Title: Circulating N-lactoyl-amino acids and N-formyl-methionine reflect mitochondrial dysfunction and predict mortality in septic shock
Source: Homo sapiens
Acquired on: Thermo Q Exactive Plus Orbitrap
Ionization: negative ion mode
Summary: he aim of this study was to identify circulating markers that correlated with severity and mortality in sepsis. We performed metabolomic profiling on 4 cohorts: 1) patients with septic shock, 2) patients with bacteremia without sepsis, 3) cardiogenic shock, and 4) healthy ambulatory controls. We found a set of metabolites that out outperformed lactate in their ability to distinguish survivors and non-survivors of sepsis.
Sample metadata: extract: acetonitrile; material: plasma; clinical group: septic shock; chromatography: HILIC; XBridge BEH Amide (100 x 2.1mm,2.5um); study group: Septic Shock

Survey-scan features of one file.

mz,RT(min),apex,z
78.959,8.56,6.0e5,-
173.130,8.56,4.4e4,-
216.929,8.58,1.1e5,-
411.043,8.58,4.4e4,-
191.011,8.60,5.9e4,-
91.030,8.71,1.9e5,-
118.952,8.75,4.8e4,-
191.106,8.78,3.5e4,-
191.027,8.86,7.3e4,-
112.012,8.86,5.2e4,-
299.025,8.88,6.7e4,-
155.002,8.90,9.5e5,-
111.009,8.95,8.0e5,-
192.023,8.99,8.0e5,-
191.011,8.99,9.7e4,-
155.002,9.03,9.3e5,-
92.035,9.03,5.8e5,-
91.030,9.03,1.6e5,-
461.965,9.03,6.5e4,-
688.997,9.03,4.1e4,-
344.206,9.08,3.6e4,-
583.913,9.10,4.4e4,-
190.018,9.10,4.0e4,-
193.024,9.12,1.7e5,-
425.998,9.12,1.7e5,1
485.936,9.12,6.5e4,-
710.979,9.12,3.7e4,-
342.000,9.14,8.1e5,1
190.036,9.14,2.2e5,1
273.891,9.14,8.5e4,-
377.002,9.14,6.4e4,-
465.991,9.14,4.5e4,-
294.994,9.16,1.2e5,-
344.017,9.16,9.8e4,-
508.001,9.16,7.9e4,-
155.002,9.18,1.0e6,-
190.934,9.18,4.4e4,-
190.931,9.20,4.9e4,-
343.782,9.20,3.8e4,-
141.031,9.20,3.7e4,-
